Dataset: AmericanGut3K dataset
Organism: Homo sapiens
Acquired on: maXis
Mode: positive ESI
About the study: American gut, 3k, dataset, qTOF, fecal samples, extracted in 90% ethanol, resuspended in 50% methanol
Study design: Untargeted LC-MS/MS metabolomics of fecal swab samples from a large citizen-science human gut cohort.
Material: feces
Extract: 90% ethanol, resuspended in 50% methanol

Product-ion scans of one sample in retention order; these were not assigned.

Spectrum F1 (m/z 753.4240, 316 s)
133.0865: 7.4; 222.1193: 5.6; 225.0059: 7.4; 259.1293: 5.1; 275.2566: 4.5; 365.1821: 5.0; 373.1401: 5.1; 577.3802: 5.1; 606.2939: 4.5; 659.4056: 5.2; 695.4029: 4.4; 749.3096: 4.9; 751.4432: 9.0; 753.4290: 100.0

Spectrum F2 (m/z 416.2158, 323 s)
105.0686: 2.2; 107.0857: 4.7; 119.0852: 100.0; 120.0886: 20.9; 135.0786: 10.9; 147.0706: 2.2; 239.1630: 2.1; 281.1399: 3.2; 401.2123: 2.1; 416.2140: 2.5

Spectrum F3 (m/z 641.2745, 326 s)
95.0174: 6.5; 177.1118: 8.2; 199.1487: 31.9; 200.1527: 9.1; 259.1706: 11.3; 519.2515: 17.9; 521.2326: 11.5; 521.2697: 7.0; 579.2711: 10.2; 581.2443: 11.0; 581.2833: 7.6; 582.2544: 8.2; 639.3010: 42.6; 641.2777: 100.0

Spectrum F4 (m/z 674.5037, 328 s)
117.0903: 32.8; 133.0877: 24.7; 175.1043: 18.2; 175.1319: 49.0; 197.1330: 18.2; 233.1793: 23.2; 343.1270: 20.1; 357.1423: 34.7; 358.1575: 15.8; 495.2497: 18.2; 657.4821: 40.2; 658.4891: 24.3; 671.2996: 17.4; 674.4944: 100.0

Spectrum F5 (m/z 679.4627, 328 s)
118.0870: 2.1; 119.0842: 3.0; 143.0823: 3.4; 255.1541: 2.1; 277.2162: 2.4; 335.1827: 2.8; 336.1721: 4.5; 339.2541: 3.1; 357.1493: 7.4; 358.1468: 2.5; 403.1557: 2.8; 581.2200: 2.4; 677.4215: 6.9; 679.4584: 100.0

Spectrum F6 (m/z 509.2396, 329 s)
119.0832: 10.2; 133.0884: 16.9; 148.1204: 6.7; 185.1531: 17.3; 189.1610: 13.6; 249.1833: 12.4; 327.2099: 7.9; 330.1714: 7.7; 386.4688: 6.9; 389.1948: 24.2; 391.2246: 7.9; 397.1524: 7.3; 449.2175: 15.2; 509.2363: 100.0

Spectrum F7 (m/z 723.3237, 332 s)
197.1368: 17.4; 281.1922: 20.3; 293.1833: 17.0; 321.2488: 33.4; 323.2537: 21.2; 405.1579: 26.4; 421.2034: 17.4; 603.2804: 26.4; 605.3057: 17.7; 663.3013: 33.4; 664.2943: 17.0; 667.3230: 17.7; 721.4297: 49.2; 723.3158: 100.0

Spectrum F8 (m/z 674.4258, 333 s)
87.0447: 7.4; 89.0618: 14.1; 131.0682: 8.5; 171.1392: 100.0; 185.1671: 8.1; 197.1546: 9.4; 215.1651: 8.5; 221.1380: 15.3; 227.2018: 10.8; 245.1466: 7.7; 269.2438: 7.2; 361.2177: 7.2; 671.3889: 9.4; 672.4717: 14.7

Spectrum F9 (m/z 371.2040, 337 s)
77.0024: 2.0; 89.0628: 2.1; 105.0032: 2.5; 118.0354: 2.6; 141.1305: 2.4; 147.1178: 2.5; 173.0084: 2.5; 193.1516: 2.0; 239.1611: 3.3; 249.1832: 2.7; 346.2109: 3.6; 367.1924: 2.0; 369.1548: 2.3; 371.2032: 100.0

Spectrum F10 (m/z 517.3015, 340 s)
97.1012: 11.2; 133.0875: 7.5; 143.0858: 6.7; 145.1033: 8.0; 156.0654: 7.3; 193.1527: 6.9; 199.1381: 6.7; 227.2012: 11.4; 335.2189: 8.0; 367.0370: 7.7; 413.9910: 7.3; 496.1256: 9.0; 497.4816: 8.2; 517.3004: 100.0

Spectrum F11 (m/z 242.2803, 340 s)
133.0996: 6.6; 161.0015: 5.6; 242.2833: 100.0

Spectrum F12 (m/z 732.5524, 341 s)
131.0914: 26.5; 181.0992: 20.9; 195.1245: 19.9; 212.1231: 21.4; 215.0887: 20.9; 233.1640: 23.0; 297.1858: 26.5; 323.2599: 24.5; 357.2038: 24.5; 401.1643: 33.7; 419.1777: 53.6; 700.9594: 28.1; 729.3168: 25.0; 732.5541: 100.0
